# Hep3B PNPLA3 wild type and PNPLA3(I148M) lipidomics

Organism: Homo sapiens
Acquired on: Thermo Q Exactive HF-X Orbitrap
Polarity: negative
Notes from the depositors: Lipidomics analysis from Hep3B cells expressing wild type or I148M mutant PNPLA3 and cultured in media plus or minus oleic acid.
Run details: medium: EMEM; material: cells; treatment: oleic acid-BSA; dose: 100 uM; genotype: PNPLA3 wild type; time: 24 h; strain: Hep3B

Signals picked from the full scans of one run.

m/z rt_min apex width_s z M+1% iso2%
227.981 8.99 4.5e4 17 - - -
383.353 8.99 4.1e4 10 - - -
219.878 9.00 9.6e4 93 - - -
233.930 9.00 8.0e4 13 - - -
780.482 9.00 7.8e4 6 - - -
922.561 9.00 6.6e4 15 - - -
224.880 9.00 6.5e4 35 - - -
849.493 9.00 6.0e4 10 - - -
218.877 9.00 5.4e4 77 - - -
956.561 9.02 1.7e5 7 1 61 24
212.964 9.02 4.8e4 27 - - -
229.906 9.02 3.9e4 11 - - -
242.176 9.02 3.9e4 5 - - -
348.954 9.03 6.1e4 12 - - -
631.482 9.03 3.8e4 6 - - -
758.476 9.05 5.5e4 11 - - -
452.922 9.05 4.7e4 10 - - -
368.962 9.05 3.7e4 7 - - -
329.032 9.06 1.7e5 15 - - -
835.512 9.08 3.9e4 6 - - -
204.940 9.09 3.7e4 15 - - -
815.561 9.11 5.6e4 9 - - -
582.880 9.11 3.7e4 10 - - -
869.519 9.13 2.5e5 6 1 48 -
806.497 9.13 1.7e5 7 1 39 -
718.574 9.13 1.3e5 14 1 40 -
820.569 9.13 8.2e4 15 - - -
744.592 9.13 3.7e4 9 - - -
890.517 9.14 5.0e4 10 - - -
702.587 9.16 1.3e5 30 - - -
761.495 9.16 4.1e4 7 - - -
762.507 9.16 3.7e4 6 - - -
1151.706 9.17 2.2e5 5 1 74 27
790.485 9.17 1.4e5 15 1 52 -
875.508 9.17 9.9e4 13 1 61 -
825.540 9.17 4.7e4 20 - - -
859.531 9.17 3.9e4 15 - - -
795.587 9.19 2.2e5 35 1 60 -
749.599 9.19 1.6e5 33 - - -
662.477 9.19 1.1e5 14 - - -
